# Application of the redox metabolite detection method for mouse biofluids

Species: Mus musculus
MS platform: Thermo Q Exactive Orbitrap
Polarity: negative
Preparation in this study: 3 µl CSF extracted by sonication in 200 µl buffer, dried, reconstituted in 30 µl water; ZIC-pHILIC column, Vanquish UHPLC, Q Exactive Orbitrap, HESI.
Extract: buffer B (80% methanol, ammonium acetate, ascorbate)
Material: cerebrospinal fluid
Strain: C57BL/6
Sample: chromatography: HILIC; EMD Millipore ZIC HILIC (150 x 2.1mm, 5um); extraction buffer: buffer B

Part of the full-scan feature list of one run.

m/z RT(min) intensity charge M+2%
143.036 3.22 1.0e5 - -
299.043 3.22 8.2e4 - -
202.037 3.22 5.3e4 - -
93.019 3.22 4.0e4 - -
183.104 3.22 3.7e4 - -
377.039 3.22 3.5e4 - -
187.063 3.22 3.3e4 - -
128.012 3.22 2.6e4 - -
149.098 3.22 2.5e4 - -
359.028 3.24 2.8e4 - -
159.031 3.24 4.6e4 - -
194.083 3.24 2.5e4 - -
178.097 3.24 2.4e4 - -
223.135 3.24 2.3e4 - -
211.135 3.24 2.3e4 - -
225.042 3.24 2.2e4 - -
317.054 3.27 5.4e4 - -
371.068 3.27 5.3e4 - -
301.022 3.27 2.9e4 - -
107.051 3.27 2.6e4 - -
252.996 3.27 2.5e4 - -
221.156 3.27 2.5e4 - -
87.046 3.29 2.0e5 - -
198.006 3.29 2.8e4 - -
222.986 3.29 2.4e4 - -
146.047 3.29 2.3e4 - -
277.059 3.29 2.1e4 - -
100.987 3.32 2.1e5 - -
117.020 3.32 1.4e5 - -
189.030 3.32 9.7e4 - -
187.041 3.32 7.4e4 - -
288.958 3.32 5.4e4 - -
91.041 3.32 3.6e4 - -
103.041 3.32 3.0e4 - -
204.025 3.32 2.9e4 - -
152.038 3.32 2.7e4 - -
142.016 3.32 2.4e4 - -
157.052 3.32 2.2e4 - -
187.036 3.34 9.8e4 - -
313.059 3.34 9.7e4 - -
